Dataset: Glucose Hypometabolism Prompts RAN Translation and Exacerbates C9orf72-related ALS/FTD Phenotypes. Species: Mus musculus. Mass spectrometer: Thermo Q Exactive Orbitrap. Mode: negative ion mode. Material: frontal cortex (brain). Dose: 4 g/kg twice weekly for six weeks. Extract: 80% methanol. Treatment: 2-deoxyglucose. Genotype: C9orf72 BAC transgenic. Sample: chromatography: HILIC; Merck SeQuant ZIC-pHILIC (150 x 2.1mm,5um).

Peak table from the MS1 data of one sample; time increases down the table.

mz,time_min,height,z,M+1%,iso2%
227.140,5.22,3.3e4,-,-,-
326.136,5.24,2.4e5,-,-,-
126.936,5.24,1.6e5,-,-,-
231.044,5.24,1.2e5,-,-,-
134.088,5.24,1.1e5,-,-,-
445.148,5.24,1.1e5,-,-,-
134.054,5.24,9.2e4,-,-,-
328.063,5.24,6.3e4,-,-,-
356.121,5.24,5.6e4,-,-,-
313.090,5.24,5.1e4,-,-,-
118.969,5.24,4.3e4,-,-,-
266.203,5.24,4.1e4,-,-,-
127.897,5.24,3.3e4,-,-,-
134.042,5.26,2.0e5,-,-,-
498.141,5.26,1.1e5,1,37,-
124.004,5.26,9.0e4,-,-,-
364.066,5.26,8.5e4,-,-,-
384.151,5.26,7.1e4,-,-,-
615.189,5.26,6.6e4,-,-,-
395.132,5.26,5.7e4,-,-,-
331.089,5.26,5.0e4,-,-,-
719.163,5.26,4.7e4,-,-,-
292.086,5.26,4.0e4,-,-,-
265.977,5.26,3.7e4,-,-,-
113.061,5.26,3.5e4,-,-,-
810.274,5.26,3.2e4,-,-,-
231.134,5.28,4.3e4,-,-,-
105.019,5.30,1.0e5,-,-,-
238.108,5.30,4.2e4,-,-,-
816.255,5.30,2.8e4,-,-,-
145.087,5.30,2.7e4,-,-,-
185.045,5.30,2.6e4,-,-,-
305.023,5.32,7.9e4,-,-,-
238.994,5.32,3.2e4,-,-,-
119.039,5.32,3.1e4,-,-,-
272.097,5.32,2.7e4,-,-,-
123.045,5.32,2.2e4,-,-,-
392.138,5.34,2.8e5,1,19,-
134.042,5.34,1.5e5,-,-,-
299.006,5.34,1.1e5,-,-,-
391.142,5.34,7.5e4,-,-,-
490.117,5.34,5.4e4,-,-,-
294.993,5.34,2.9e4,-,-,-
213.186,5.34,2.2e4,-,-,-
223.020,5.36,1.8e5,1,10,-
172.021,5.36,7.1e4,-,-,-
134.025,5.36,3.0e4,-,-,-
112.015,5.36,2.9e4,-,-,-
466.101,5.36,2.8e4,-,-,-
391.021,5.36,2.6e4,-,-,-
201.113,5.36,2.5e4,-,-,-
137.967,5.36,2.0e4,-,-,-
170.024,5.38,1.9e5,-,-,-
401.144,5.38,7.1e4,-,-,-
123.009,5.38,5.4e4,-,-,-
99.020,5.38,4.1e4,-,-,-
135.031,5.38,3.6e4,-,-,-
111.056,5.38,2.8e4,-,-,-
185.118,5.38,2.4e4,-,-,-
192.958,5.38,2.2e4,-,-,-
127.076,5.38,2.2e4,-,-,-
431.099,5.38,2.0e4,-,-,-
197.042,5.40,2.3e5,-,-,-
119.039,5.40,3.5e4,-,-,-
121.041,5.40,2.8e4,-,-,-
165.030,5.40,2.6e4,-,-,-
273.091,5.40,2.0e4,-,-,-
119.030,5.42,3.9e4,-,-,-
304.049,5.42,3.0e4,-,-,-
143.991,5.42,2.5e4,-,-,-
286.039,5.42,2.4e4,-,-,-
119.000,5.42,2.2e4,-,-,-
124.991,5.42,2.2e4,-,-,-
128.030,5.42,2.1e4,-,-,-
120.035,5.44,5.3e4,-,-,-
263.012,5.44,4.5e4,-,-,-
133.052,5.44,2.7e4,-,-,-
328.984,5.44,2.3e4,-,-,-
345.015,5.44,2.3e4,-,-,-
262.955,5.44,2.2e4,-,-,-
448.040,5.46,3.3e4,-,-,-
281.248,5.46,2.2e4,-,-,-
168.836,5.48,4.0e4,-,-,-
218.049,5.48,3.3e4,-,-,-
197.022,5.50,5.9e4,-,-,-
246.981,5.50,5.8e4,-,-,-
170.833,5.50,5.5e4,-,-,-
381.009,5.50,4.0e4,-,-,-
100.985,5.50,3.8e4,-,-,-
135.031,5.50,3.1e4,-,-,-
83.014,5.50,3.1e4,-,-,-
172.830,5.50,2.7e4,-,-,-
141.011,5.50,2.5e4,-,-,-
221.066,5.55,1.2e5,1,11,-
119.030,5.55,3.9e4,-,-,-
112.047,5.57,2.8e4,-,-,-
224.041,5.57,2.6e4,-,-,-
146.966,5.57,2.0e4,-,-,-
114.936,5.59,1.1e5,-,-,-
142.996,5.59,3.2e4,-,-,-
112.055,5.61,2.9e4,-,-,-
141.022,5.61,2.3e4,-,-,-
112.083,5.61,2.2e4,-,-,-
100.012,5.61,2.0e4,-,-,-
123.902,5.63,1.5e5,-,-,-
181.009,5.63,7.9e4,-,-,-
186.113,5.63,3.3e4,-,-,-
207.051,5.65,1.6e5,-,-,-
113.049,5.65,6.3e4,-,-,-
183.006,5.65,2.3e4,-,-,-
264.145,5.67,5.5e4,1,16,-
203.050,5.67,2.2e4,-,-,-
204.124,5.67,2.2e4,-,-,-
256.995,5.67,2.1e4,-,-,-
174.023,5.70,2.6e5,1,6,5
146.028,5.70,2.1e5,-,-,-
130.033,5.70,3.6e4,-,-,-
135.031,5.70,2.6e4,-,-,-
283.028,5.70,2.4e4,-,-,-
256.026,5.72,3.0e4,-,-,-
340.924,5.72,2.3e4,-,-,-
164.058,5.72,2.0e4,-,-,-
176.038,5.74,2.0e5,-,-,-
141.011,5.78,2.4e4,-,-,-
135.031,5.78,2.4e4,-,-,-
251.078,5.80,2.2e4,-,-,-
418.092,5.83,9.5e4,1,20,-
134.895,5.83,2.7e4,-,-,-
307.889,5.83,2.4e4,-,-,-
347.047,5.85,5.0e4,-,-,-
420.108,5.85,2.7e4,-,-,-
423.043,5.85,2.3e4,-,-,-
362.987,5.87,6.5e4,-,-,-
483.054,5.87,3.5e4,-,-,-
309.886,5.87,2.5e4,-,-,-
425.013,5.87,2.2e4,-,-,-
253.093,5.87,2.0e4,-,-,-
116.928,5.89,2.3e5,-,-,-
326.069,5.89,9.1e4,1,20,-
242.960,5.89,4.4e4,-,-,-
243.079,5.89,4.0e4,-,-,-
243.086,5.89,2.4e4,-,-,-
306.075,5.89,2.3e4,-,-,-
141.012,5.89,2.1e4,-,-,-
170.833,5.91,3.4e5,1,5,51
168.836,5.91,2.2e5,-,-,-
194.906,5.91,1.5e5,-,-,-
341.039,5.91,7.6e4,-,-,-
342.987,5.91,5.7e4,-,-,-
401.051,5.91,4.6e4,-,-,-
429.050,5.91,4.1e4,-,-,-
187.108,5.91,3.6e4,-,-,-
280.036,5.91,3.2e4,-,-,-
435.089,5.91,3.1e4,-,-,-
525.087,5.91,3.0e4,-,-,-
518.144,5.91,2.9e4,-,-,-
195.906,5.91,2.9e4,-,-,-
117.929,5.91,2.5e4,-,-,-
135.020,5.91,2.3e4,-,-,-
494.121,5.93,1.5e5,-,-,-
407.068,5.93,1.4e5,1,16,-
509.113,5.93,1.1e5,1,23,-
244.059,5.93,1.1e5,-,-,-
360.998,5.93,1.0e5,1,23,-
174.829,5.93,7.3e4,-,-,-
591.118,5.93,7.1e4,1,25,-
454.150,5.93,4.5e4,-,-,-
269.059,5.93,4.0e4,-,-,-
164.986,5.93,3.5e4,-,-,-
531.096,5.93,3.3e4,-,-,-
673.119,5.93,2.7e4,-,-,-
141.092,5.93,2.4e4,-,-,-
607.090,5.93,2.3e4,-,-,-
154.026,5.93,2.0e4,-,-,-
200.056,5.95,1.3e5,1,10,-
289.067,5.95,3.6e4,-,-,-
301.021,5.95,3.2e4,-,-,-
149.944,5.95,3.0e4,-,-,-
176.826,5.95,2.5e4,-,-,-
166.014,5.95,2.2e4,-,-,-
443.075,5.95,2.1e4,-,-,-
739.186,5.95,2.0e4,-,-,-
147.066,5.97,4.9e4,-,-,-
385.086,5.97,4.3e4,-,-,-
243.164,5.97,3.5e4,-,-,-
387.121,5.97,2.8e4,-,-,-
385.073,5.97,2.5e4,-,-,-
199.097,5.97,2.0e4,-,-,-
306.039,5.97,2.0e4,-,-,-
112.023,5.99,5.0e4,-,-,-
190.965,5.99,4.2e4,-,-,-
343.095,5.99,3.8e4,-,-,-
413.167,5.99,3.1e4,-,-,-
140.046,5.99,2.1e4,-,-,-
378.061,6.04,6.9e4,-,-,-
132.868,6.04,2.2e4,-,-,-
180.033,6.04,2.0e4,-,-,-
133.992,6.06,2.4e5,-,-,-
195.087,6.06,1.3e5,-,-,-
105.019,6.06,9.9e4,-,-,-
